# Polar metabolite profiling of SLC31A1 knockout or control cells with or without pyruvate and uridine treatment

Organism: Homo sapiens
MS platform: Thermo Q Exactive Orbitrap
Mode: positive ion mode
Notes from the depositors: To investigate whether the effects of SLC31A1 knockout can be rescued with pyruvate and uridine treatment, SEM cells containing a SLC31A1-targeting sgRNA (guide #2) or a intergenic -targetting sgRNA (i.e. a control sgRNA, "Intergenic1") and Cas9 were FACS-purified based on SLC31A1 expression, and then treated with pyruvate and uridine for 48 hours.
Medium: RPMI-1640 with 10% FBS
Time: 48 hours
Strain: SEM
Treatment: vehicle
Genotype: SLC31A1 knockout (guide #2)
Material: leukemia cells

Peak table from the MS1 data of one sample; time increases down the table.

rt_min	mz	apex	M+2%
7.72	510.145	9.5e4	-
7.72	253.111	8.7e4	-
7.72	413.067	8.0e4	-
7.72	448.118	6.8e4	-
7.72	347.058	5.5e4	-
7.74	168.077	2.1e5	-
7.77	173.092	4.0e5	-
7.77	243.097	1.3e5	-
7.77	316.063	1.1e5	-
7.77	373.075	9.5e4	-
7.77	209.003	6.2e4	-
7.77	287.087	6.1e4	-
7.79	217.071	9.4e4	-
7.79	292.083	8.9e4	-
7.79	349.086	8.5e4	-
7.79	355.063	5.8e4	-
7.79	384.113	5.2e4	-
7.82	359.038	2.6e5	-
7.82	244.129	1.3e5	-
7.82	213.124	1.0e5	-
7.82	303.069	7.8e4	-
7.82	434.079	5.3e4	-
7.82	372.091	4.8e4	-
7.84	199.071	1.2e5	-
7.84	459.071	6.0e4	-
7.84	360.091	5.4e4	-
7.87	172.061	2.7e5	-
7.87	403.097	2.6e5	-
7.87	403.084	1.5e5	-
7.87	248.095	1.5e5	-
7.87	362.085	1.4e5	-
7.87	264.107	1.1e5	-
7.87	151.029	1.1e5	-
7.87	528.100	8.9e4	-
7.87	404.128	7.9e4	-
7.87	400.143	7.7e4	-
7.87	121.040	7.3e4	-
7.87	213.160	7.0e4	-
7.87	311.108	5.7e4	-
7.87	347.107	5.2e4	-
7.89	385.127	3.4e5	-
7.89	331.043	2.3e5	-
7.89	163.071	1.9e5	-
7.89	160.024	1.7e5	-
7.89	221.065	1.3e5	-
7.89	178.035	1.2e5	-
7.89	352.123	1.1e5	-
7.89	148.097	1.1e5	-
7.89	456.070	7.3e4	-
7.92	149.027	3.8e5	-
7.92	295.084	2.2e5	-
7.92	500.105	1.9e5	-
7.92	502.121	1.1e5	-
7.92	140.071	1.1e5	-
7.92	328.103	9.9e4	-
7.92	370.133	8.5e4	-
7.92	152.071	7.3e4	-
7.92	154.044	6.5e4	-
7.92	330.047	6.1e4	-
7.92	498.108	5.8e4	-
7.94	271.092	2.3e5	-
7.94	376.133	1.3e5	-
7.94	302.052	1.0e5	-
7.94	356.108	9.9e4	-
7.94	400.123	9.4e4	-
7.94	175.043	8.4e4	-
7.94	384.091	6.8e4	-
7.96	363.091	3.7e5	-
7.96	810.128	3.4e5	-
7.96	326.088	2.5e5	-
7.96	196.060	2.1e5	-
7.96	332.062	1.7e5	-
7.96	362.107	1.7e5	-
7.96	471.113	1.6e5	-
7.96	129.066	1.5e5	-
7.96	122.096	1.5e5	-
7.96	178.123	1.4e5	-
7.96	582.127	1.1e5	-
7.96	171.040	8.9e4	-
7.99	178.071	4.1e5	-
7.99	173.021	3.9e5	-
7.99	260.076	3.2e5	-
7.99	205.191	2.3e5	-
7.99	258.061	2.3e5	-
7.99	359.107	2.2e5	-
7.99	160.060	2.0e5	-
7.99	146.045	1.8e5	-
7.99	180.087	1.7e5	-
7.99	377.117	1.6e5	-
7.99	342.044	1.4e5	-
7.99	501.053	1.2e5	-
7.99	335.097	1.1e5	-
7.99	127.050	1.1e5	-
7.99	413.063	1.0e5	-
7.99	143.045	9.7e4	-
7.99	140.011	9.7e4	-
7.99	161.165	8.4e4	-
7.99	272.088	6.8e4	-
7.99	305.001	6.3e4	-
8.01	340.046	3.7e5	-
8.01	719.053	3.1e5	-
8.01	354.082	2.6e5	-
8.01	195.061	2.4e5	-
8.01	167.034	2.4e5	-
8.01	336.052	2.2e5	-
8.01	98.984	2.1e5	-
8.01	499.056	1.8e5	-
8.01	494.150	1.7e5	-
8.01	344.089	1.7e5	-
8.01	177.043	1.4e5	-
8.01	285.046	1.4e5	-
8.01	448.049	1.4e5	-
8.01	139.039	1.3e5	-
8.01	334.113	1.2e5	-
8.01	285.013	1.1e5	-
8.01	179.040	1.1e5	-
8.01	194.085	1.1e5	-
8.01	221.085	1.0e5	-
8.01	721.050	9.9e4	-
8.01	341.096	9.6e4	-
8.01	290.086	9.5e4	-
8.01	399.087	9.3e4	-
8.01	211.071	9.3e4	-
8.01	322.112	9.2e4	-
8.01	554.132	8.6e4	-
8.01	323.079	8.5e4	-
8.01	383.092	7.5e4	-
8.01	350.107	7.5e4	-
8.01	274.080	7.2e4	-
8.01	316.101	7.1e4	-
8.01	760.576	6.9e4	-
8.01	177.066	5.7e4	-
8.04	192.062	4.0e5	-
8.04	210.061	3.6e5	-
8.04	566.133	3.2e5	-
8.04	446.052	2.3e5	-
8.04	192.038	2.2e5	-
8.04	191.980	2.1e5	-
8.04	444.055	2.0e5	-
8.04	214.032	1.8e5	-
8.04	707.070	1.8e5	-
8.04	227.103	1.5e5	-
8.04	497.059	1.4e5	-
8.04	245.113	1.3e5	-
8.04	126.055	1.2e5	-
8.04	200.056	1.1e5	-
8.04	544.152	9.9e4	-
8.04	329.086	8.9e4	-
8.04	297.069	8.0e4	-
8.04	205.068	7.4e4	-
8.04	433.330	7.1e4	-
8.04	165.066	7.0e4	-
8.04	181.061	6.7e4	-
8.06	190.071	3.2e5	-
8.06	430.090	3.0e5	-
8.06	304.065	2.5e5	-
8.06	174.076	1.9e5	-
8.06	147.029	1.8e5	-
8.06	602.155	1.4e5	-
8.06	192.068	8.7e4	-
8.06	267.090	7.2e4	-
8.06	129.018	6.6e4	-
8.09	192.058	3.5e5	-
8.09	216.087	3.3e5	-
8.09	291.051	2.8e5	-
8.09	90.055	2.7e5	-
8.09	193.047	2.5e5	-
8.09	315.080	2.4e5	-
8.09	232.043	2.3e5	-
8.09	106.086	2.2e5	-
8.09	246.061	2.1e5	-
8.09	192.122	2.1e5	-
8.09	185.044	2.0e5	-
8.09	336.072	1.8e5	-
8.09	308.078	1.6e5	-
8.09	333.080	1.4e5	-
8.09	287.076	1.4e5	-
8.09	176.055	1.3e5	-
8.09	313.033	1.2e5	-
8.09	572.143	1.0e5	-
8.09	242.066	1.0e5	-
8.09	227.066	1.0e5	-
8.09	290.098	7.3e4	-
8.09	194.102	7.2e4	-
8.09	327.070	6.4e4	-
8.09	364.067	5.9e4	-
8.11	239.066	3.6e5	-
8.11	218.066	2.2e5	-
8.11	192.039	1.9e5	-
8.11	407.080	1.7e5	-
8.11	124.039	1.5e5	-
8.11	305.097	1.4e5	-
8.11	482.094	1.4e5	-
8.11	303.068	1.3e5	-
8.11	410.071	1.3e5	-
8.11	158.045	1.0e5	-
8.11	374.106	8.1e4	-
8.11	144.029	7.4e4	-
8.11	331.064	7.1e4	-
8.11	318.080	7.0e4	-
8.11	304.102	6.7e4	-
8.11	182.045	6.4e4	-
8.11	338.071	5.9e4	-
8.11	385.086	5.0e4	-
8.14	142.050	2.9e5	-
8.14	259.092	2.6e5	-
8.14	291.118	8.4e4	-
8.14	358.054	8.1e4	-
8.14	264.089	7.8e4	-
8.14	234.077	7.4e4	-
8.14	251.051	7.3e4	-
8.14	355.063	5.9e4	-
8.14	212.055	5.7e4	-
8.16	405.112	1.1e5	-
8.16	516.119	9.0e4	-
8.16	302.086	5.6e4	-
8.16	136.039	5.3e4	-
8.19	162.076	2.5e5	-
8.19	666.129	1.7e5	-
8.19	273.058	1.5e5	-
8.19	319.124	1.4e5	-
8.19	146.081	1.2e5	-
8.19	456.070	6.9e4	-
8.19	433.108	5.2e4	-
8.19	344.096	5.1e4	-
8.19	472.238	4.9e4	-
8.21	238.092	3.0e5	-
8.21	123.989	1.8e5	-
8.21	203.056	1.4e5	-
8.21	387.089	1.0e5	-
8.21	329.097	8.4e4	-
8.21	354.101	5.6e4	-
8.21	281.106	5.4e4	-
8.24	332.074	3.2e5	-
8.24	366.138	1.4e5	-
8.24	401.068	9.0e4	-
8.24	361.074	8.6e4	-
8.24	279.090	6.5e4	-
8.24	317.047	6.4e4	-
8.24	322.095	4.3e4	-
8.26	270.108	1.5e5	-
8.26	396.112	1.2e5	-
8.26	563.108	8.2e4	-
8.26	263.095	5.9e4	-
8.26	295.102	5.8e4	-
8.26	308.097	5.5e4	-
8.26	319.112	5.2e4	-
8.26	491.101	5.2e4	-
8.29	340.076	1.1e5	-
8.29	314.084	9.1e4	-
8.29	628.130	8.3e4	-
8.31	347.057	2.7e5	-
8.31	349.123	1.4e5	-
8.31	364.097	1.2e5	-
8.31	205.082	9.2e4	-
8.31	222.117	7.4e4	-
8.31	233.113	7.2e4	-
8.31	320.107	7.1e4	-
8.31	318.117	6.0e4	-
8.31	186.059	5.9e4	-
8.31	213.160	5.6e4	-
8.34	344.107	3.5e5	-
8.34	231.047	2.0e5	-
8.34	288.069	1.5e5	-
8.34	191.103	1.2e5	-
8.34	346.112	9.4e4	-
8.34	261.072	7.3e4	-
8.34	294.118	6.6e4	-
8.34	372.091	6.0e4	-
8.34	349.075	5.3e4	-
8.36	584.144	1.5e5	-
8.36	205.118	8.5e4	-
8.36	384.102	6.9e4	-
8.36	187.108	6.7e4	-
8.36	228.050	5.7e4	-
8.36	311.107	4.3e4	-
8.39	332.095	2.4e5	-
8.39	595.112	1.0e5	-
8.41	512.160	1.5e5	-
8.41	197.056	1.4e5	-
8.41	431.057	1.0e5	-
8.41	293.010	9.4e4	-
8.41	412.144	9.0e4	-
8.41	177.160	7.5e4	-
8.41	391.097	6.7e4	-
8.41	161.092	6.1e4	-
8.41	229.199	5.1e4	-
8.41	199.060	5.1e4	-
8.41	212.212	4.7e4	-
8.44	107.065	4.0e5	-
8.44	293.086	4.0e5	-
8.44	78.067	3.8e5	-
8.44	274.092	3.1e5	-
8.44	292.102	2.8e5	-
8.44	132.059	2.6e5	-
8.44	196.073	2.1e5	-
8.44	333.059	1.5e5	-
8.44	328.103	1.4e5	-
8.44	556.148	1.2e5	-
8.44	460.146	9.0e4	-
8.44	88.112	7.7e4	-
8.44	395.106	7.0e4	-
8.44	435.116	5.9e4	-
8.44	168.069	5.4e4	-
8.46	132.025	1.8e5	-
8.46	124.073	1.0e5	-
8.46	211.019	9.6e4	-
8.46	532.132	8.2e4	-
8.46	330.129	7.1e4	-
8.46	401.213	6.8e4	-
8.46	356.098	6.6e4	-
8.46	288.055	6.5e4	-
8.46	379.043	6.5e4	-
8.46	338.097	6.4e4	-
8.46	530.172	6.2e4	-
8.46	409.096	6.2e4	-
8.49	363.069	2.9e5	-
8.49	394.132	1.3e5	-
8.49	542.172	9.9e4	-
8.49	140.126	8.3e4	-
8.49	181.061	4.4e4	-
8.49	84.064	4.3e4	-
8.51	358.114	2.7e5	-
8.51	524.160	2.0e5	-
8.51	218.113	1.6e5	-
8.51	424.144	1.3e5	-
8.51	196.064	1.3e5	-
8.51	157.074	1.0e5	-
8.51	306.099	9.6e4	-
8.51	540.156	8.0e4	-
8.51	359.058	6.6e4	-
8.51	528.156	6.1e4	-
8.51	115.050	5.6e4	-
8.54	110.071	3.9e5	-
8.54	176.092	3.2e5	-
8.54	190.050	8.4e4	-
8.54	322.123	7.4e4	-
8.54	309.226	7.2e4	-
8.54	371.040	6.9e4	-
8.54	452.321	5.0e4	-
8.56	133.063	2.9e5	-
8.56	164.091	2.5e5	-
8.56	294.109	2.3e5	-
8.56	568.148	1.7e5	-
8.56	304.113	1.1e5	-
8.56	332.146	9.9e4	-
8.56	375.197	9.4e4	-
8.56	365.070	9.2e4	-
8.56	510.145	8.2e4	-
8.56	462.092	7.0e4	-
8.56	170.118	5.1e4	-
8.59	135.096	3.6e5	-
8.59	124.999	2.8e5	-
8.59	175.072	1.8e5	-
8.59	133.073	1.5e5	-
8.59	159.186	6.5e4	-
8.59	158.165	6.4e4	-
8.59	167.092	5.2e4	-
8.59	157.133	4.9e4	-
8.61	688.107	1.1e5	-
8.61	526.140	8.1e4	-
8.61	327.007	7.3e4	-
8.61	433.330	5.3e4	-
8.64	251.124	3.2e5	-
8.64	280.091	2.8e5	-
8.64	164.067	2.3e5	-
8.64	123.040	1.7e5	-
8.64	329.004	7.6e4	-
8.66	125.000	4.1e5	-
8.66	181.097	3.0e5	-
8.66	259.107	2.5e5	-
8.66	132.072	1.9e5	-
8.66	480.114	1.7e5	-
8.66	320.097	9.8e4	-
8.66	71.073	9.3e4	-
8.69	373.053	3.4e5	-
8.69	367.037	2.7e5	-
8.69	128.143	1.7e5	-
8.69	131.082	1.4e5	-
8.69	350.107	1.2e5	-
8.69	287.076	1.1e5	-
8.69	377.070	1.0e5	-
8.69	431.092	8.3e4	-
8.69	165.081	7.9e4	-
8.69	383.011	5.8e4	-
8.71	368.098	4.1e5	-
8.71	319.063	3.0e5	-
8.71	405.099	2.7e5	-
8.71	398.031	2.5e5	-
8.71	367.102	1.5e5	-
8.71	315.069	1.5e5	-
8.71	201.051	1.2e5	-
8.71	282.082	1.2e5	-
8.71	257.066	8.0e4	-
8.71	297.057	6.9e4	-
8.71	279.158	6.1e4	-
8.74	291.069	2.9e5	-
8.74	333.064	2.8e5	-
8.74	773.069	2.5e5	-
8.74	249.060	2.3e5	-
